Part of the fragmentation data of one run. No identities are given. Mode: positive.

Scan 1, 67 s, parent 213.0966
large (over 20%): m/z 149.072,135.053,123.051,177.071,147.055,150.933,132.920,122.043,134.045,151.052,121.033
medium (5 to 20%): m/z 148.061,159.058,142.917,107.017,133.038,165.073,150.073

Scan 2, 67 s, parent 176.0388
large (over 20%): m/z 174.059,133.014,144.044,108.001,176.039,130.026,148.040,80.983,131.033,146.060
medium (5 to 20%): m/z 132.042,107.030,134.021,146.024,120.040,118.023,126.015,79.999

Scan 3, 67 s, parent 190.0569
large (over 20%): m/z 190.057,146.024,162.058,147.032
medium (5 to 20%): m/z 160.041,122.020,134.021,108.001,144.044,118.024,188.078,188.042,94.017,120.039,80.984,145.040,148.041,133.012

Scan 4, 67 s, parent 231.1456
large (over 20%): m/z 215.068,200.042
medium (5 to 20%): m/z 216.071,146.060,214.061,172.044,72.028,86.048,122.020,201.044,188.040,120.040,185.075,160.042,132.043,154.030
small (up to 5%): m/z 132.920,137.021

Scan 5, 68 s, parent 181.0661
large (over 20%): m/z 133.037,121.035,122.042
medium (5 to 20%): m/z 135.054,134.041,108.025,163.054,109.033
small (up to 5%): m/z 145.040,124.011,107.016,125.030,134.022

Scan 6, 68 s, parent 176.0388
large (over 20%): m/z 174.060,133.013,108.000,144.044,148.040,131.032,176.038,107.029,146.023,130.026,132.041
medium (5 to 20%): m/z 134.020,80.983,120.039,146.059,79.999,173.053,147.032

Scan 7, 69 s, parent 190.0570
large (over 20%): m/z 190.057,146.024
medium (5 to 20%): m/z 147.032,162.059,122.018,160.044,120.039,145.040,80.984,118.023,110.016,148.038,108.002,188.079,94.018,188.038,161.051,133.014

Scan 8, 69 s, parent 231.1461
large (over 20%): m/z 215.067,200.043
medium (5 to 20%): m/z 216.072,146.062,214.058,137.021,188.042,172.043,187.057,72.029,146.023,86.048,116.028,107.029,144.044,229.110,112.989
small (up to 5%): m/z 134.021

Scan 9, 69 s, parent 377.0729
large (over 20%): m/z 195.059,163.006,221.077,181.067
medium (5 to 20%): m/z 136.036,110.028,196.063,375.174,182.047,120.040,138.027,151.042,164.009,377.072,153.067,176.054,273.012,218.969

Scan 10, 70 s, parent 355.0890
large (over 20%): m/z 163.005
medium (5 to 20%): m/z 135.006,144.992,164.009
small (up to 5%): m/z 116.992

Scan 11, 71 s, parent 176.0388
large (over 20%): m/z 174.059,133.014,144.043,148.040,176.039,131.032,130.026,107.029,80.983,108.001
medium (5 to 20%): m/z 146.059,132.041,120.040,146.023,117.017,134.020,126.014,91.008

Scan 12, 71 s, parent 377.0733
large (over 20%): m/z 195.059,163.005,181.066
medium (5 to 20%): m/z 196.063,221.078,144.993,375.152,163.050,135.005,190.059,138.026,86.048,182.051,374.147,110.029,116.995,83.996,188.042

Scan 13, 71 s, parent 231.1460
large (over 20%): m/z 215.067,200.043
medium (5 to 20%): m/z 216.072,172.045,72.029,134.021,108.000,86.047,214.060,116.028,137.022,123.002,141.066,185.074,144.043,120.040,154.026,146.056

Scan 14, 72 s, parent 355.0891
large (over 20%): m/z 163.006
medium (5 to 20%): m/z 135.006,164.009,144.992
small (up to 5%): m/z 116.991

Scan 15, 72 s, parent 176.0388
large (over 20%): m/z 174.059,133.014,176.039,80.984,130.026,144.044,131.033,148.040
medium (5 to 20%): m/z 160.041,159.033,134.020,132.040,107.028,146.061,108.000,146.025,132.007,98.930

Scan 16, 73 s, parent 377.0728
large (over 20%): m/z 195.059,163.007,135.006,375.148
medium (5 to 20%): m/z 221.080,110.028,176.047,181.065,197.012,273.009,123.002,188.038,166.021,165.020,275.022,138.029,196.061,362.109

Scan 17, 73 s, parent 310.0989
large (over 20%): m/z 136.024
medium (5 to 20%): m/z 137.027,163.004,308.133,195.059,308.170,167.048,120.037
small (up to 5%): m/z 248.068,308.094,152.039,111.003,138.025,190.995,108.001,159.054,165.071,98.928

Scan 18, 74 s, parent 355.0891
large (over 20%): m/z 163.005
medium (5 to 20%): m/z 135.006,144.992,164.009,116.991

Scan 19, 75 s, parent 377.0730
large (over 20%): m/z 195.059,163.006,135.006
medium (5 to 20%): m/z 375.147,221.078,120.039,165.021,249.075,110.028,273.005,249.001,196.061,123.003,138.024,176.050,144.995,165.072,147.007

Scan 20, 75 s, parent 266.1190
large (over 20%): m/z 207.038,163.005
medium (5 to 20%): m/z 135.006,144.992,164.010,208.042,264.134,221.102
small (up to 5%): m/z 116.992,266.120,190.057,264.100,95.997

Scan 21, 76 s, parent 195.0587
large (over 20%): m/z 138.028,195.059,110.028
medium (5 to 20%): m/z 123.002,83.011,139.031
small (up to 5%): m/z 108.996

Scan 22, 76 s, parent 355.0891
large (over 20%): m/z 163.005
medium (5 to 20%): m/z 135.006,144.992,164.009
small (up to 5%): m/z 116.992,165.020

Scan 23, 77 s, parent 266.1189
large (over 20%): m/z 163.005,207.038
medium (5 to 20%): m/z 135.005,144.992,208.042,164.009,95.997
small (up to 5%): m/z 221.105,116.991,264.135

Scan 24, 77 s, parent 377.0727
large (over 20%): m/z 195.058,163.006,123.004
medium (5 to 20%): m/z 164.007,135.008,249.008,375.182,144.994,196.063,267.022,98.929,176.049,274.954,358.111,377.077,110.023,192.072,136.040

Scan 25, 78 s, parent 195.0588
large (over 20%): m/z 138.028,195.059,110.028
medium (5 to 20%): m/z 123.002,83.011,139.031
small (up to 5%): m/z 108.996

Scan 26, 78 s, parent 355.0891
large (over 20%): m/z 163.005
medium (5 to 20%): m/z 135.006,144.992,164.009
small (up to 5%): m/z 116.992

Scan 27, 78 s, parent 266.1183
large (over 20%): m/z 163.005,207.038
medium (5 to 20%): m/z 135.005,144.992,208.043,164.009,116.991,95.999
small (up to 5%): m/z 190.056,145.995

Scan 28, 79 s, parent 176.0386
large (over 20%): m/z 174.060,133.013,144.044,176.039,130.026,148.040,146.060
medium (5 to 20%): m/z 131.034,80.984,132.040,118.025,134.021,105.025,107.030,107.999,120.039,98.929,146.023

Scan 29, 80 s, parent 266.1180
large (over 20%): m/z 207.038,163.005
medium (5 to 20%): m/z 135.006,144.991,208.041,164.009
small (up to 5%): m/z 95.997,116.991,221.103

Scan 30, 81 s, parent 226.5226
large (over 20%): m/z 215.067,163.007,135.004,126.013,200.042
medium (5 to 20%): m/z 116.988,108.002,208.070,144.992,224.065,166.053,142.966,170.963,180.067,123.999,124.035,137.025,122.021

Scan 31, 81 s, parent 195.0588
large (over 20%): m/z 138.028,195.059,110.028
medium (5 to 20%): m/z 123.002,83.011,139.031
small (up to 5%): m/z 108.996

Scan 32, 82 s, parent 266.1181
large (over 20%): m/z 207.038,163.005
medium (5 to 20%): m/z 135.006,144.993,208.041,164.008
small (up to 5%): m/z 116.991,221.103,95.998

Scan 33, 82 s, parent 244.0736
large (over 20%): m/z 244.074,108.000,123.004
medium (5 to 20%): m/z 122.019,242.094,109.008,134.022,163.005,144.991,200.045,135.007,98.928,144.043,158.940,107.028,216.074,214.058,152.950

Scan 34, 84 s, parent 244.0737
large (over 20%): m/z 244.074,108.001,123.004,200.042
medium (5 to 20%): m/z 228.043,163.005,83.995,98.931,226.064,144.045,184.042,231.063,199.071,160.040,242.088,126.015,120.039,228.078

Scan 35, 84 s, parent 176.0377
large (over 20%): m/z 174.059,144.044,148.038,133.013,131.034,108.000,176.038
medium (5 to 20%): m/z 159.033,122.019,107.030,146.060,130.026,98.930,80.984,132.040,95.999,134.020,118.023

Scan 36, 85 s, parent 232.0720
large (over 20%): m/z 215.067,232.072,122.019,230.093,200.042
medium (5 to 20%): m/z 134.021,188.042,216.072,172.043,132.921,132.041,104.005,120.040,146.061,151.024,214.060,144.044,138.016

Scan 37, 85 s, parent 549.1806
large (over 20%): m/z 195.059,163.005
medium (5 to 20%): m/z 196.062
small (up to 5%): m/z 138.028

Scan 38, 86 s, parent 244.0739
large (over 20%): m/z 108.001,244.074,123.003,163.006,109.007,242.094
medium (5 to 20%): m/z 122.019,231.064,200.045,98.931,202.058,120.040,158.062,116.992,135.006,228.075,215.029,144.994

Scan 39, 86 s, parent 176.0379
large (over 20%): m/z 174.060,144.043,107.030,130.026,133.013,176.039,134.022,132.042,148.040,108.001,131.033,146.059
medium (5 to 20%): m/z 98.930,80.984,160.041,120.039,118.023,146.024

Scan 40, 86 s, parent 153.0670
large (over 20%): m/z 135.054,108.026,109.032,107.016,110.017,134.021
medium (5 to 20%): m/z 79.003,136.039,132.920,109.011,91.008,80.000,111.014,95.999,123.050,72.885,92.003,121.036

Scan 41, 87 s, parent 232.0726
large (over 20%): m/z 232.073,215.068,188.041,230.093
medium (5 to 20%): m/z 200.042,122.019,151.027,134.021,138.018,216.072,95.003,188.076,189.047,204.073,160.042,186.064,150.933
small (up to 5%): m/z 144.043

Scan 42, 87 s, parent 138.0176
large (over 20%): m/z 120.003,95.998,111.997
medium (5 to 20%): m/z 93.982,121.008,138.018,123.028,98.931,92.002
small (up to 5%): m/z 94.017,107.030,110.016,124.021,108.003,106.024,67.996,75.966

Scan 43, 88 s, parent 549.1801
large (over 20%): m/z 195.059,163.005
medium (5 to 20%): m/z 196.062
small (up to 5%): m/z 138.028

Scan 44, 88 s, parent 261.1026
large (over 20%): m/z 98.930,107.006,116.945,136.037,134.958
medium (5 to 20%): m/z 155.046,259.126,154.038,261.103,197.101,194.987,158.963,202.057,113.027,216.074,95.998,174.057,152.970

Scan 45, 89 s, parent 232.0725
large (over 20%): m/z 232.072,215.068,188.040
medium (5 to 20%): m/z 151.027,230.093,200.043,138.018,144.043,134.022,189.048,216.070,122.019,186.062,172.045
small (up to 5%): m/z 188.076,204.075,132.918,107.028

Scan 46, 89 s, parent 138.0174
large (over 20%): m/z 120.003,95.998,111.995
medium (5 to 20%): m/z 123.028,138.018,93.983,121.006,136.036,94.017
small (up to 5%): m/z 116.944,110.016,124.022,118.994,98.929,109.005,93.011

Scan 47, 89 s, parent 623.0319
large (over 20%): m/z 623.032,540.003,477.982,558.016
medium (5 to 20%): m/z 475.987,455.980,393.961,413.966,415.964,541.004,331.940,351.948,163.006,289.925
small (up to 5%): m/z 457.974,329.943,287.929

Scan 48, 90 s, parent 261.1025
large (over 20%): m/z 98.930,107.005,116.944,136.037,134.959,154.037,259.123
medium (5 to 20%): m/z 155.046,113.028,70.013,261.102,152.971,120.040,216.071,119.007,202.059,188.076,176.977

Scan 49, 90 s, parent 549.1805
large (over 20%): m/z 195.059,163.005
medium (5 to 20%): m/z 196.061
small (up to 5%): m/z 138.028

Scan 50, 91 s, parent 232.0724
large (over 20%): m/z 232.073,188.041,215.068
medium (5 to 20%): m/z 151.027,230.093,200.043,138.017,134.021,144.045,95.002,204.072,189.048,188.077,122.019,186.061
small (up to 5%): m/z 175.032,158.061,152.034

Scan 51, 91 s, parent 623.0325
large (over 20%): m/z 623.033,540.003,477.984,558.015
medium (5 to 20%): m/z 475.987,393.959,415.962,455.981,541.004,413.968,331.938,351.946,289.924
small (up to 5%): m/z 353.943,163.005

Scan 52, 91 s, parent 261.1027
large (over 20%): m/z 98.930,107.005,116.944,136.038,259.122,154.038,134.959,155.046
medium (5 to 20%): m/z 233.104,113.028,216.075,148.078,152.974,197.100,70.012,188.067,119.009,108.004

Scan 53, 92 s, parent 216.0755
large (over 20%): m/z 201.050,216.076,98.930,200.042,132.920,108.000,150.934
medium (5 to 20%): m/z 202.054,116.944,142.917,172.045,144.043,214.063,184.045,158.025,154.030,158.062
small (up to 5%): m/z 155.939

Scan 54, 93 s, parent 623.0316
large (over 20%): m/z 623.032,540.002,558.015,477.983,475.988
medium (5 to 20%): m/z 393.961,455.980,415.962,413.968,541.005,331.938,351.946,163.006,289.925
small (up to 5%): m/z 457.977,353.943,478.981

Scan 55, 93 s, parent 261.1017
large (over 20%): m/z 98.929,107.005,136.038,116.944,259.123,154.038,155.046
medium (5 to 20%): m/z 134.958,70.012,113.028,261.099,188.068,91.006,122.056,120.039,152.974,202.057,119.006

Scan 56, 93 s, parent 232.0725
large (over 20%): m/z 232.072,215.067,230.093
medium (5 to 20%): m/z 109.009,188.040,151.027,134.021,200.043,216.072,138.018,186.061,144.043,188.076,160.041,95.003,189.047,216.040,204.074

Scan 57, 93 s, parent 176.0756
large (over 20%): m/z 176.075,134.022,120.040,132.042,174.061,107.028
medium (5 to 20%): m/z 144.043,106.021,130.026,131.033,108.001,135.025,148.039,133.013,95.997,133.049,98.929,121.044

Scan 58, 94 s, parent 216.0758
large (over 20%): m/z 201.051,216.076,98.930,108.001,132.920,200.042,150.933
medium (5 to 20%): m/z 202.055,116.945,142.916,214.059,184.045,158.060,199.069,134.959,172.043,158.027,109.010

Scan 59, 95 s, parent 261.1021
large (over 20%): m/z 98.930,107.005,116.944,136.037,259.121,154.038
medium (5 to 20%): m/z 134.958,158.963,261.103,96.000,152.970,155.047,70.013,188.062,122.020,122.054,108.005,113.026

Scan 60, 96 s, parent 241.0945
large (over 20%): m/z 98.930,116.944,181.067,163.005,83.996,163.053,135.052,133.038
medium (5 to 20%): m/z 123.002,145.041,130.048,107.998,144.993,139.004,134.957,124.953,226.057,122.018

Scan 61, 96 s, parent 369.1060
large (over 20%): m/z 177.023,144.991,163.006,190.057,208.069,195.058
medium (5 to 20%): m/z 149.025,116.992,178.026,175.009,135.006,192.060,367.155
small (up to 5%): m/z 138.033,145.995,83.995,238.069,164.009

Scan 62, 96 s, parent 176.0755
large (over 20%): m/z 176.076,134.022,120.040,132.042
medium (5 to 20%): m/z 107.029,174.059,106.021,135.025,148.076,144.043,121.043,133.014,130.025,80.984
small (up to 5%): m/z 98.930,131.032,133.048,147.030

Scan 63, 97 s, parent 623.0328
large (over 20%): m/z 623.032,540.003,558.013,477.983
medium (5 to 20%): m/z 393.959,455.980,475.988,413.966,415.962,541.003,331.940,351.945
small (up to 5%): m/z 457.976,289.924,163.005

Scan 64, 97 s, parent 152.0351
large (over 20%): m/z 134.021,110.016
medium (5 to 20%): m/z 126.014,152.035,135.025,79.999,107.019,135.054,108.003,122.019,106.021,150.019,108.025,82.017,123.027,150.056,92.002,116.978

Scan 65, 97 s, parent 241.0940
large (over 20%): m/z 98.929,163.005,116.944,135.053,181.067,163.053,133.036,83.994,134.959,109.033,108.001,135.006,145.039
medium (5 to 20%): m/z 123.002,130.047,121.035,125.031,116.990

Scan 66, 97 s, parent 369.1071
large (over 20%): m/z 177.023,163.005,144.992,190.056,208.069
medium (5 to 20%): m/z 195.058,149.023,175.008,192.062,145.994,116.991,135.007,178.028
small (up to 5%): m/z 147.007,110.027,238.071,160.041,98.932

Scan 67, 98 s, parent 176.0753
large (over 20%): m/z 134.022,176.076,120.040,107.029,174.059
medium (5 to 20%): m/z 132.042,106.021,148.039,135.024,133.048,133.013,144.043,91.006
small (up to 5%): m/z 80.983,131.034,130.026,121.042,148.074

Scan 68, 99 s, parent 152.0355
large (over 20%): m/z 134.021,110.017,152.036
medium (5 to 20%): m/z 126.014,79.999,107.028,135.024,109.008,150.055,108.001,109.031,122.019
small (up to 5%): m/z 106.021,79.002,133.014,135.053,111.996,80.983

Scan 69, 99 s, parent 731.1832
large (over 20%): m/z 377.073,163.006
medium (5 to 20%): m/z 378.076,379.088,195.059
small (up to 5%): m/z 164.010,731.185

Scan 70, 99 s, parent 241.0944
large (over 20%): m/z 98.929,163.006,163.053,135.053,116.944,135.005,123.004,121.035,181.066,145.039,144.994
medium (5 to 20%): m/z 116.992,229.083,164.010,131.012,137.031,145.995,125.032

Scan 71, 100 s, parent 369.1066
large (over 20%): m/z 163.006,177.023,144.991,195.060
medium (5 to 20%): m/z 190.057,164.009,116.991,175.007,178.026,192.061,135.006,208.069,147.009,88.991,145.995,98.929
small (up to 5%): m/z 238.071,197.098

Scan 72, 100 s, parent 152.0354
large (over 20%): m/z 134.022,110.017
medium (5 to 20%): m/z 152.035,126.015,79.999,108.000,135.024,79.004
small (up to 5%): m/z 111.997,122.019,111.022,109.009,106.021,92.002,150.055,137.048

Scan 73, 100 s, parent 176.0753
large (over 20%): m/z 176.076,134.022,120.040,132.042
medium (5 to 20%): m/z 174.060,107.030,106.021,135.025,148.038,148.075,131.031,133.047,144.045
small (up to 5%): m/z 130.027,108.000,118.023,95.999,133.015

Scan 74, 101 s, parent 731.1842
large (over 20%): m/z 377.073,163.006
medium (5 to 20%): m/z 378.076,379.084
small (up to 5%): m/z 164.009,374.065,585.112

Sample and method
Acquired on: impact HD
Extract: 50% methanol in water
Run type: medium control
Time: day 1
Material: ground coffee culture extract
Study: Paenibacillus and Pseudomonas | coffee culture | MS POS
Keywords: Coffee, Microbial culture
